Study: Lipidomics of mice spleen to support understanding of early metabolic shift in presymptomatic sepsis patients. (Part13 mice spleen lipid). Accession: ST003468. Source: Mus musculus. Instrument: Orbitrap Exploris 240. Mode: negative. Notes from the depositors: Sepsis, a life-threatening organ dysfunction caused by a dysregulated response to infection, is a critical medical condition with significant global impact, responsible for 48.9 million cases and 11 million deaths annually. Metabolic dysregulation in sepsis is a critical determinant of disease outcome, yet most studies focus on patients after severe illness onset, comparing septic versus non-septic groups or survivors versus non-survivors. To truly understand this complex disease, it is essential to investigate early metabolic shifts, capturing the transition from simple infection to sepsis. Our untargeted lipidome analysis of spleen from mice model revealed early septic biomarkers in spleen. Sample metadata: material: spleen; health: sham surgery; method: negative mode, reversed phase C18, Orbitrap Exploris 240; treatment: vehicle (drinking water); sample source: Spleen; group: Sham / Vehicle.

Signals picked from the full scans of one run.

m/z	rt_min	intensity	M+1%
803.105	7.87	6.3e5	73
521.082	7.87	6.3e5	49
947.182	7.87	6.0e5	-
958.533	7.87	4.2e5	53
863.162	7.87	3.1e5	-
964.549	7.87	2.1e5	57
819.156	7.87	1.8e5	48
271.921	7.87	1.3e5	-
930.133	7.87	1.3e5	-
877.122	7.87	1.3e5	78
868.465	7.88	5.8e5	43
936.453	7.88	2.9e5	45
864.163	7.88	2.9e5	83
512.166	7.88	2.1e5	-
796.466	7.88	1.5e5	-
836.475	7.88	1.4e5	-
239.903	7.88	1.3e5	-
806.495	7.89	7.7e5	51
502.137	7.89	3.2e5	31
229.874	7.89	2.2e5	-
898.186	7.89	1.4e5	65
773.532	7.90	3.6e5	47
494.244	7.90	1.6e5	-
764.545	7.91	8.6e5	47
772.528	7.94	1.2e5	-
968.102	7.96	1.5e5	-
1092.103	7.97	6.3e5	-
1090.105	7.97	5.2e5	99
1094.100	7.98	3.2e5	-
1067.068	7.98	2.7e5	-
966.102	7.98	1.3e5	70
440.888	7.99	2.3e5	-
746.513	7.99	2.1e5	70
1067.208	7.99	1.8e5	-
1100.132	8.00	4.0e5	-
954.127	8.00	3.1e5	-
1089.182	8.00	2.1e5	-
1076.104	8.00	2.0e5	-
1120.135	8.00	1.7e5	-
1084.131	8.00	1.3e5	-
836.581	8.01	8.9e5	53
1065.216	8.01	4.5e5	-
956.125	8.01	1.9e5	-
310.931	8.01	1.8e5	-
1108.108	8.01	1.5e5	-
1040.195	8.01	1.3e5	-
1036.088	8.03	8.9e5	-
1068.065	8.03	4.5e5	74
986.213	8.03	3.0e5	-
1055.094	8.03	2.9e5	-
242.056	8.03	2.3e5	-
372.901	8.03	2.0e5	-
1035.156	8.03	1.9e5	-
988.151	8.03	1.5e5	-
1012.230	8.03	1.5e5	92
570.845	8.03	1.4e5	-
298.046	8.04	6.3e5	-
1063.228	8.04	4.7e5	-
995.123	8.04	4.5e5	74
952.332	8.04	4.3e5	87
242.943	8.04	4.2e5	-
1006.152	8.04	2.8e5	-
288.936	8.04	2.7e5	-
1005.151	8.04	2.5e5	-
791.541	8.04	2.3e5	-
1110.107	8.04	1.8e5	98
378.918	8.04	1.7e5	-
227.494	8.04	1.5e5	-
1037.208	8.04	1.4e5	-
225.025	8.05	1.1e6	-
1027.196	8.05	4.9e5	29
741.160	8.05	4.7e5	65
953.129	8.05	4.5e5	-
1093.103	8.05	4.0e5	-
973.220	8.05	3.9e5	47
998.122	8.05	3.0e5	73
729.177	8.05	2.8e5	65
953.115	8.05	2.4e5	-
317.072	8.05	1.5e5	-
238.062	8.05	1.4e5	-
952.282	8.06	8.1e5	-
304.914	8.06	7.2e5	-
579.070	8.06	6.9e5	43
669.119	8.06	5.7e5	65
1071.178	8.06	3.7e5	80
993.200	8.06	3.1e5	65
1053.096	8.06	2.2e5	-
1056.096	8.06	2.1e5	106
1034.156	8.06	1.9e5	-
1036.155	8.06	1.8e5	-
931.223	8.06	1.7e5	-
1090.180	8.06	1.6e5	106
238.312	8.06	1.4e5	-
237.812	8.06	1.4e5	-
203.087	8.07	9.3e5	-
507.121	8.07	8.4e5	42
976.233	8.07	4.0e5	-
299.044	8.07	3.7e5	-
203.074	8.07	3.3e5	-
987.210	8.07	3.0e5	60
1066.212	8.07	2.9e5	64
985.211	8.07	2.8e5	-
201.071	8.07	2.2e5	-
1028.097	8.07	2.2e5	104
1041.192	8.07	1.7e5	84
1030.455	8.07	1.5e5	-
434.871	8.07	1.5e5	-
315.058	8.07	1.4e5	-
787.165	8.07	1.4e5	-
1109.109	8.07	1.4e5	-
1039.205	8.07	1.3e5	-
502.859	8.07	1.3e5	-
1064.227	8.08	3.9e5	-
954.129	8.08	3.2e5	80
767.532	8.08	2.7e5	-
867.186	8.08	1.8e5	59
840.575	8.08	1.7e5	-
582.068	8.08	1.5e5	-
1076.106	8.08	1.4e5	-
937.181	8.08	1.4e5	-
887.565	8.09	7.8e5	51
976.131	8.09	2.9e5	-
1066.067	8.09	2.9e5	-
1039.130	8.09	2.8e5	-
1049.160	8.09	2.2e5	-
966.103	8.09	1.9e5	-
1065.126	8.09	1.9e5	-
1118.136	8.09	1.8e5	-
1063.125	8.09	1.4e5	-
1101.132	8.10	3.3e5	97
995.198	8.10	2.7e5	88
1038.127	8.10	2.5e5	-
848.486	8.10	1.7e5	-
1078.106	8.10	1.4e5	-
894.481	8.11	4.4e5	62
833.513	8.11	4.3e5	42
1037.087	8.11	3.8e5	-
822.481	8.11	1.9e5	-
862.490	8.11	1.5e5	-
900.498	8.12	2.6e5	65
968.094	8.12	2.2e5	-
736.549	8.12	1.8e5	-
1024.437	8.12	1.5e5	-
653.088	8.13	3.0e5	-
962.468	8.13	2.8e5	70
933.577	8.13	1.7e5	52
928.563	8.13	1.4e5	-
832.510	8.14	7.3e5	-
818.176	8.14	6.4e5	41
865.592	8.14	6.1e5	-
793.140	8.14	5.7e5	43
654.088	8.14	2.9e5	-
995.549	8.14	2.4e5	-
745.208	8.14	2.2e5	-
900.180	8.15	4.4e5	65
673.098	8.15	2.3e5	-
787.575	8.15	2.3e5	-
655.088	8.15	2.2e5	40
931.111	8.15	2.0e5	-
859.184	8.17	4.6e5	78
892.172	8.17	3.7e5	-
927.562	8.17	2.9e5	77
863.182	8.17	1.8e5	-
920.082	8.17	1.7e5	-
918.205	8.17	1.5e5	-
594.123	8.17	1.3e5	-
796.598	8.18	4.1e5	-
960.053	8.18	2.6e5	78
745.049	8.18	2.4e5	-
958.057	8.18	2.2e5	77
811.126	8.18	1.6e5	-
862.596	8.19	1.1e6	45
930.111	8.19	3.0e5	-
671.099	8.19	3.0e5	68
866.595	8.19	2.9e5	-
751.132	8.19	1.6e5	-
854.591	8.20	1.1e6	48
862.184	8.20	2.2e5	-
921.084	8.20	1.8e5	-
982.088	8.20	1.8e5	86
902.176	8.20	1.6e5	-
1026.521	8.20	1.5e5	-
970.083	8.20	1.5e5	-
919.207	8.20	1.2e5	90
782.494	8.21	3.4e5	60
940.523	8.21	1.7e5	-
896.562	8.22	3.9e5	46
879.194	8.23	6.5e5	78
830.582	8.23	5.7e5	-
1147.093	8.23	1.7e5	-
790.539	8.24	4.6e5	-
878.550	8.24	2.2e5	63
958.533	8.24	1.8e5	53
571.085	8.25	1.7e5	-
866.459	8.26	1.7e5	-
1055.042	8.26	1.7e5	92
1148.093	8.26	1.3e5	-
595.100	8.27	4.0e5	47
795.166	8.27	3.2e5	63
794.169	8.27	2.7e5	-
